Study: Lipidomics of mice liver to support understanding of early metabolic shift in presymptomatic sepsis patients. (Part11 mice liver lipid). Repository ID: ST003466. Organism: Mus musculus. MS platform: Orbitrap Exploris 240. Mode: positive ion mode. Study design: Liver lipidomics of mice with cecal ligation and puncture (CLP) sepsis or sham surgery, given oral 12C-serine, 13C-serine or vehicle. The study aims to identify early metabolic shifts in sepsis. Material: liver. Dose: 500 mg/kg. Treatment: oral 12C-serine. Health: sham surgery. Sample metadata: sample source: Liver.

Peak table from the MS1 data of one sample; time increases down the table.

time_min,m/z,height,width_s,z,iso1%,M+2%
8.21,788.557,3.1e5,6,-,-,-
8.21,755.474,2.6e5,9,-,-,-
8.21,937.527,2.4e5,5,-,-,-
8.22,874.557,8.6e5,8,1,53,-
8.22,760.486,4.1e5,8,-,-,-
8.22,718.487,1.3e5,4,-,-,-
8.23,968.541,5.8e5,8,-,-,-
8.23,940.545,5.7e5,11,1,56,74
8.23,770.571,4.2e5,9,-,-,-
8.23,904.536,2.3e5,5,-,-,-
8.23,865.531,2.1e5,6,-,-,-
8.23,388.254,2.0e5,5,-,-,-
8.24,411.770,4.7e5,10,-,-,-
8.24,1004.511,2.4e5,5,-,-,-
8.24,468.389,2.3e5,22,-,-,-
8.24,540.447,1.6e5,26,-,-,-
8.24,227.452,1.2e5,5,-,-,-
8.25,843.640,2.2e5,5,-,-,-
8.25,694.520,1.1e5,5,-,-,-
8.26,771.574,2.7e5,6,-,-,-
8.26,770.509,2.1e5,5,1,56,-
8.27,918.609,2.3e5,9,-,-,-
8.27,1021.622,1.7e5,10,-,-,-
8.30,524.504,8.8e5,9,1,36,-
8.31,506.493,6.8e5,8,1,36,-
8.31,562.459,1.8e5,9,1,45,-
8.32,546.485,6.4e5,9,1,38,9
8.32,861.619,2.1e5,13,-,-,-
8.33,919.611,1.4e5,6,-,-,-
8.34,597.593,2.5e5,7,1,54,-
8.36,814.559,3.3e5,9,1,45,-
8.37,387.215,1.6e5,18,-,-,-
8.37,394.317,1.2e5,12,-,-,-
8.38,792.591,6.3e5,12,1,42,-
8.38,684.557,4.9e5,6,-,-,-
8.38,634.541,3.5e5,7,1,47,-
8.38,838.560,1.3e5,10,1,65,-
8.40,856.583,2.6e5,9,1,61,-
8.40,800.521,1.4e5,9,1,48,-
8.40,554.176,1.2e5,28,-,-,-
8.41,661.480,7.6e5,7,1,45,-
8.41,677.455,7.0e5,8,1,49,18
8.41,656.525,5.6e5,8,1,47,-
8.41,606.510,4.7e5,8,1,58,12
8.41,832.501,1.7e5,13,1,40,-
8.41,878.454,1.6e5,7,-,-,-
8.41,417.770,1.3e5,7,-,-,-
8.41,840.445,1.2e5,6,-,-,-
8.41,900.433,1.1e5,10,-,-,-
8.42,627.438,7.1e5,8,1,40,10
8.42,611.465,5.8e5,9,1,51,10
8.42,1484.068,4.5e5,7,1,89,38
8.42,834.542,3.6e5,7,1,54,-
8.42,426.809,3.1e5,9,1,25,-
8.42,787.504,2.7e5,10,-,-,-
8.42,894.554,2.0e5,11,-,-,-
8.42,258.098,2.0e5,87,-,-,-
8.42,698.572,2.0e5,6,1,34,-
8.42,816.461,1.2e5,8,1,73,-
8.42,880.537,1.2e5,10,-,-,-
8.42,648.557,1.1e5,9,-,-,-
8.43,794.565,1.1e6,8,1,47,-
8.43,848.557,5.5e5,9,1,58,21
8.43,780.489,4.5e5,10,1,42,-
8.43,815.628,4.1e5,9,1,63,-
8.43,718.574,3.7e5,9,1,35,-
8.43,852.612,2.2e5,9,-,-,-
8.43,685.559,2.1e5,6,-,-,-
8.43,762.013,1.4e5,7,-,-,-
8.43,869.651,1.4e5,6,-,-,-
8.43,978.430,1.2e5,11,-,-,-
8.43,854.629,1.1e5,11,-,-,-
8.43,812.508,1.1e5,9,-,-,-
8.44,826.490,6.3e5,11,1,47,-
8.44,848.473,5.3e5,11,1,44,19
8.44,601.520,2.0e5,7,1,33,-
8.44,910.444,1.9e5,12,-,-,-
8.44,802.477,1.3e5,9,-,-,-
8.44,521.328,1.3e5,17,-,-,-
8.44,690.500,1.1e5,9,-,-,-
8.44,553.407,1.1e5,17,-,-,-
8.44,424.778,1.1e5,8,-,-,-
8.45,786.503,5.8e5,11,-,-,-
8.45,236.168,2.3e5,24,-,-,-
8.45,427.311,1.5e5,9,-,-,-
8.45,811.704,1.5e5,8,-,-,-
8.45,663.488,1.2e5,7,-,-,-
8.45,895.556,1.2e5,13,-,-,-
8.45,854.489,1.2e5,8,1,45,-
8.45,966.561,1.2e5,11,-,-,-
8.46,853.614,2.1e5,7,-,-,-
8.46,810.521,2.0e5,14,-,-,-
8.46,916.458,1.9e5,11,1,49,-
8.46,710.394,1.4e5,16,-,-,-
8.46,1024.619,1.3e5,17,-,-,-
8.46,758.222,1.1e5,24,-,-,-
8.47,900.568,1.3e5,12,-,-,-
8.48,774.544,7.2e5,11,1,50,14
8.49,283.206,3.8e5,13,1,29,-
8.50,577.402,1.2e5,6,-,-,-
8.52,612.535,3.4e5,8,1,45,11
8.52,584.504,2.0e5,7,1,45,-
8.52,561.428,1.1e5,7,-,-,-
8.54,596.169,1.1e5,7,-,-,-
8.57,742.574,1.9e5,9,1,49,-
8.59,282.905,2.9e5,48,-,-,-
8.59,779.615,2.2e5,8,1,54,-
8.67,788.520,3.2e5,15,-,-,-
8.67,750.544,2.1e5,10,1,57,-
8.67,755.542,2.0e5,10,-,-,-
8.71,754.539,3.8e5,10,-,-,-
8.71,971.604,1.8e5,9,1,63,68
8.71,789.524,1.6e5,16,-,-,-
8.72,220.935,1.3e5,34,-,-,-
8.73,711.566,2.0e5,10,1,45,-
8.75,794.566,3.6e5,13,-,-,-
8.77,856.537,1.1e5,9,-,-,-
8.80,816.589,1.5e5,16,1,47,-
8.82,932.621,1.3e5,9,-,-,-
8.84,906.606,2.4e5,10,1,56,21
8.85,848.515,1.1e5,30,-,-,-
8.86,581.455,2.2e5,10,1,40,-
8.86,727.471,1.8e5,9,-,-,-
8.88,288.922,2.6e5,35,-,-,-
8.89,634.532,1.4e5,9,-,-,-
8.90,706.540,2.7e5,8,1,58,-
8.90,711.495,2.0e5,8,1,57,-
8.91,637.481,1.2e6,9,1,46,12
8.91,660.557,7.2e5,8,1,42,12
8.91,674.573,2.5e5,8,-,-,-
8.91,684.557,2.0e5,13,1,58,-
8.91,762.475,1.7e5,9,-,-,-
8.92,653.454,1.1e6,9,1,42,17
8.92,633.528,6.3e5,9,-,-,-
8.92,746.509,4.8e5,10,-,-,-
8.92,661.481,3.3e5,8,1,50,-
8.92,768.491,1.2e5,8,1,61,-
8.94,677.455,3.0e5,13,1,55,-
8.94,225.132,1.6e5,49,-,-,-
8.95,656.526,3.6e5,13,1,48,-
8.95,368.425,1.4e5,11,-,-,-
8.96,820.622,3.5e5,12,1,51,-
8.96,883.553,1.4e5,5,-,-,-
8.96,463.131,1.2e5,8,-,-,-
8.97,832.582,6.3e5,10,1,53,-
8.97,997.620,4.0e5,9,1,62,43
8.97,887.568,2.5e5,9,1,69,-
8.97,854.577,2.5e5,8,-,-,-
8.97,845.589,2.5e5,8,-,-,-
8.97,228.105,2.4e5,89,-,-,-
8.97,747.512,2.3e5,11,-,-,-
8.97,820.582,2.0e5,11,-,-,-
8.97,1006.538,1.9e5,8,-,-,-
8.97,727.536,1.8e5,7,-,-,-
8.97,283.175,1.7e5,58,-,-,-
8.97,830.463,1.3e5,7,-,-,-
8.97,297.083,1.3e5,5,-,-,-
8.97,579.361,1.2e5,5,-,-,-
8.99,570.457,2.2e5,10,-,-,-
8.99,396.332,1.9e5,8,-,-,-
8.99,644.494,1.3e5,6,-,-,-
8.99,372.244,1.2e5,7,-,-,-
8.99,596.224,1.1e5,7,-,-,-
8.99,994.573,1.1e5,10,-,-,-
9.00,918.555,1.2e6,9,1,52,28
9.00,1018.556,5.9e5,8,1,58,-
9.00,986.540,5.3e5,9,1,54,-
9.00,914.540,4.0e5,5,1,56,-
9.00,892.652,3.7e5,7,1,67,46
9.00,1054.527,3.1e5,8,-,-,-
9.00,730.538,3.0e5,12,-,-,-
9.00,954.549,2.9e5,9,1,76,-
9.00,976.525,2.4e5,10,1,50,-
9.00,908.523,2.0e5,9,-,-,-
9.00,1044.506,2.0e5,5,-,-,-
9.00,1048.510,1.8e5,6,-,-,-
9.00,848.556,1.6e5,7,-,-,-
9.00,970.513,1.6e5,11,-,-,-
9.00,208.898,1.5e5,8,-,-,-
9.00,878.640,1.5e5,9,-,-,-
9.00,733.550,1.3e5,5,-,-,-
9.00,565.353,1.2e5,28,-,-,-
9.01,924.571,8.4e5,8,1,67,29
9.01,990.562,6.8e5,9,1,78,37
9.01,857.084,6.3e5,7,-,-,-
9.01,436.778,5.9e5,10,2,53,-
9.01,807.571,5.5e5,11,-,-,-
9.01,941.560,4.5e5,8,1,58,-
9.01,203.086,4.4e5,11,-,-,-
9.01,853.574,4.1e5,7,2,130,-
9.01,846.092,3.2e5,7,-,-,-
9.01,1296.876,2.6e5,5,-,-,-
9.01,795.571,2.6e5,13,-,-,-
9.01,889.576,2.3e5,5,2,91,-
9.01,501.756,2.1e5,9,2,64,-
9.01,903.575,2.0e5,6,-,-,-
9.01,208.647,1.7e5,11,-,-,-
9.01,223.064,1.5e5,14,-,-,-
9.01,394.353,1.4e5,9,-,-,-
9.01,811.655,1.4e5,6,-,-,-
9.01,394.317,1.3e5,16,-,-,-
9.01,227.452,1.2e5,13,-,-,-
9.02,208.653,3.1e5,9,-,-,-
9.02,203.081,2.6e5,10,-,-,-
9.02,888.071,2.4e5,5,2,74,-
9.02,907.687,2.1e5,9,-,-,-
9.02,514.394,1.7e5,11,-,-,-
9.02,1068.542,1.2e5,5,-,-,-
9.02,406.288,1.2e5,8,-,-,-
9.03,776.520,3.0e5,8,1,53,-
9.03,916.545,2.4e5,8,-,-,-
9.03,940.542,2.2e5,6,-,-,-
9.03,208.904,1.8e5,11,-,-,-
9.03,902.576,1.8e5,12,-,-,-
9.03,857.641,1.6e5,7,-,-,-
9.03,658.510,1.2e5,5,-,-,-
9.03,327.201,1.1e5,13,-,-,-
9.04,834.519,1.1e6,8,1,69,-
9.04,800.608,3.7e5,17,-,-,-
9.04,807.068,2.8e5,5,-,-,-
9.04,512.416,1.9e5,69,1,47,-
9.04,710.394,1.3e5,17,-,-,-
9.04,227.448,1.1e5,8,-,-,-
9.05,993.569,2.5e5,10,-,-,-
9.06,792.553,9.2e5,11,1,50,-
9.06,405.786,3.1e5,8,-,-,-
9.06,803.556,2.7e5,5,2,72,-
9.06,947.605,1.7e5,7,-,-,-
9.06,344.228,1.3e5,18,-,-,-
9.07,848.515,1.9e5,15,-,-,-
9.07,837.559,1.6e5,4,-,-,-
9.07,426.343,1.6e5,23,-,-,-
9.07,732.549,1.6e5,16,1,62,-
9.07,214.090,1.3e5,17,-,-,-
9.08,772.525,1.1e6,9,1,44,21
9.08,824.541,3.9e5,10,1,54,-
9.08,890.531,2.7e5,12,-,-,-
9.08,883.602,2.1e5,7,-,-,-
9.08,854.519,1.7e5,11,-,-,-
9.08,445.120,1.5e5,5,-,-,-
9.08,887.512,1.2e5,12,-,-,-
9.08,1048.508,1.2e5,5,-,-,-
9.09,790.535,3.8e5,10,1,48,-
9.09,731.541,1.8e5,15,-,-,-
9.09,245.100,1.5e5,63,-,-,-
9.09,808.495,1.3e5,5,-,-,-
9.11,863.625,2.8e5,11,-,-,-
9.11,776.576,1.8e5,8,-,-,-
9.11,954.497,1.1e5,7,-,-,-
9.12,882.599,3.7e5,10,-,-,-
9.12,893.541,1.7e5,14,-,-,-
9.12,386.762,1.6e5,9,-,-,-
9.12,814.510,1.2e5,6,-,-,-
9.13,886.511,2.4e5,10,-,-,-
9.13,735.486,2.2e5,7,-,-,-
9.13,513.323,1.2e5,12,-,-,-
9.14,818.524,4.8e5,10,-,-,-
9.15,840.574,2.1e5,9,1,56,-
9.15,797.586,1.2e5,5,-,-,-
9.16,770.605,5.3e5,15,1,50,-
9.16,473.399,2.9e5,9,1,38,-
9.18,490.425,6.4e5,8,1,46,-
9.18,518.457,6.0e5,8,1,39,-
9.18,546.488,5.3e5,7,1,35,9
9.18,632.525,4.5e5,9,-,-,-
9.18,637.480,3.8e5,9,1,46,-
9.19,532.473,2.3e5,9,-,-,-
9.21,653.453,2.7e5,9,1,52,-
9.21,220.935,1.1e5,13,-,-,-
9.22,633.529,1.8e5,9,-,-,-
9.23,660.557,2.6e5,8,1,34,-
9.24,581.455,2.6e5,7,1,30,-
9.24,1215.746,2.3e5,8,1,89,-
9.27,1194.818,2.9e5,7,1,89,53
9.27,232.928,1.4e5,67,-,-,-
9.27,1223.852,1.3e5,7,-,-,-
9.28,521.327,1.2e5,14,-,-,-
9.28,520.334,1.1e5,5,-,-,-
9.29,418.880,1.1e5,6,-,-,-
9.30,214.918,2.5e5,70,-,-,-
9.30,1222.849,2.0e5,7,-,-,-
9.30,561.449,1.5e5,5,-,-,-
9.30,758.222,1.5e5,5,-,-,-
9.30,690.499,1.3e5,4,-,-,-
9.34,710.573,8.8e5,10,-,-,-
9.34,832.581,5.9e5,10,1,60,-
9.34,793.556,3.9e5,7,-,-,-
9.34,528.411,2.1e5,4,-,-,-
9.35,960.518,2.7e5,2,-,-,-
9.35,765.597,2.6e5,5,-,-,-
9.35,861.523,2.2e5,7,-,-,-
9.35,836.509,2.1e5,6,-,-,-
9.36,700.527,4.6e5,7,-,-,-
9.38,917.550,8.6e5,12,-,-,-
9.38,913.528,5.5e5,15,-,-,-
9.38,846.542,4.7e5,12,-,-,-
9.38,1194.841,4.6e5,9,-,-,-
9.38,711.576,4.5e5,12,-,-,-
9.38,810.550,3.0e5,5,-,-,-
9.38,804.622,2.8e5,7,-,-,-
9.38,805.560,2.6e5,4,2,114,-
9.39,840.527,9.9e5,11,1,50,60
9.39,813.551,9.6e5,11,1,71,-
9.39,880.534,7.0e5,14,-,-,-
9.39,1201.832,6.1e5,9,-,-,-
9.39,1187.356,6.1e5,8,-,-,-
9.39,1209.850,5.4e5,8,2,79,-
9.39,816.063,4.2e5,9,-,-,-
9.39,371.102,3.0e5,17,-,-,-
9.40,1219.827,4.1e5,5,-,-,-
9.40,822.597,4.1e5,9,-,-,-
9.40,701.527,4.0e5,7,-,-,-
9.40,896.498,3.8e5,12,-,-,-
9.40,840.034,3.4e5,7,-,-,-
9.40,813.606,3.2e5,11,-,-,-
9.40,227.449,3.1e5,12,-,-,-
9.41,1159.849,1.2e6,8,1,43,25
9.41,203.086,1.1e6,10,-,-,-
9.41,1162.355,9.6e5,7,2,124,-
9.41,867.542,7.5e5,12,1,54,-
9.41,1193.342,7.3e5,8,2,170,-
9.41,1447.073,6.8e5,7,1,129,-
9.41,994.525,5.6e5,12,-,-,-
9.41,1200.850,4.8e5,6,-,-,-
9.41,828.553,4.4e5,10,-,-,-
9.41,817.068,4.2e5,10,-,-,-
9.41,791.056,3.8e5,7,-,-,-
9.41,464.748,3.8e5,11,-,-,-
9.41,1224.828,3.2e5,8,-,-,-
9.41,484.385,2.4e5,9,-,-,-
9.42,1151.363,1.2e6,7,2,124,-
9.42,847.545,6.7e5,11,-,-,-
9.42,1202.825,5.1e5,7,-,-,-
9.42,829.558,4.8e5,11,-,-,-
9.42,1209.351,4.6e5,8,-,-,-
9.42,919.556,4.5e5,13,-,-,-
9.42,726.538,4.5e5,7,-,-,-
9.42,980.515,4.4e5,14,-,-,-
9.42,834.510,4.2e5,16,-,-,-
9.42,763.640,3.6e5,7,-,-,-
9.42,787.553,3.0e5,5,-,-,-
9.44,399.770,1.2e6,12,2,56,-
9.44,730.540,1.2e6,9,-,-,-
9.44,912.528,1.1e6,14,-,-,-
9.44,814.051,1.0e6,9,-,-,-
9.44,833.673,6.6e5,11,-,-,-
9.44,1227.333,6.0e5,5,2,109,-
9.44,783.638,5.4e5,10,1,62,-
9.44,773.078,5.3e5,9,-,-,-
9.44,845.036,5.0e5,8,-,-,-
9.44,866.525,5.0e5,9,-,-,-
9.44,1230.816,4.7e5,6,-,-,-
9.44,878.530,4.2e5,6,2,105,-
9.44,974.498,4.1e5,14,-,-,-
9.44,881.538,4.0e5,13,-,-,-
9.44,819.637,3.7e5,16,-,-,-
9.44,732.546,3.7e5,10,-,-,-
9.44,783.522,3.1e5,5,-,-,-
9.44,883.519,3.0e5,5,-,-,-
9.45,845.539,1.0e6,15,-,-,-
9.45,1159.348,9.7e5,8,1,110,65
9.45,781.062,6.3e5,7,-,-,-
9.45,815.560,5.3e5,9,1,70,-
9.45,1224.329,4.3e5,8,-,-,-
9.45,790.555,3.8e5,12,-,-,-
9.45,851.021,2.8e5,7,-,-,-
9.45,526.432,2.6e5,13,-,-,-
9.46,820.585,6.4e5,9,-,-,-
9.46,848.047,6.3e5,9,-,-,-
9.46,932.520,3.9e5,10,-,-,-
9.46,830.562,3.7e5,14,-,-,-
9.46,724.587,3.4e5,14,-,-,-
9.46,689.500,3.1e5,10,-,-,-
9.46,987.543,3.1e5,4,-,-,-
9.47,203.081,7.2e5,8,-,-,-
9.47,731.543,6.4e5,7,-,-,-
9.47,902.515,3.6e5,14,-,-,-
9.47,861.520,2.7e5,6,-,-,-
9.47,757.557,2.4e5,5,-,-,-
9.47,202.072,2.1e5,5,-,-,-
9.48,834.679,3.3e5,4,-,-,-
9.48,465.249,2.7e5,5,-,-,-
9.48,540.446,2.3e5,6,-,-,-
9.48,228.105,1.8e5,9,-,-,-
9.49,918.547,5.0e5,14,-,-,-
9.49,804.621,2.6e5,4,-,-,-
9.49,440.358,2.5e5,6,-,-,-
9.49,331.248,2.2e5,8,-,-,-
9.49,214.918,1.9e5,6,-,-,-
9.50,612.185,5.9e5,8,1,45,-
9.50,818.639,5.6e5,16,-,-,-
9.50,752.560,4.6e5,8,-,-,-
9.50,496.422,1.7e5,8,-,-,-
9.51,750.544,1.5e5,5,-,-,-
9.51,212.143,1.5e5,3,-,-,-
9.52,274.274,2.2e5,8,-,-,-
9.53,690.262,3.2e5,5,-,-,-
9.54,611.186,7.3e5,11,-,-,-
9.54,236.168,1.8e5,8,-,-,-
9.54,225.132,1.6e5,4,-,-,-
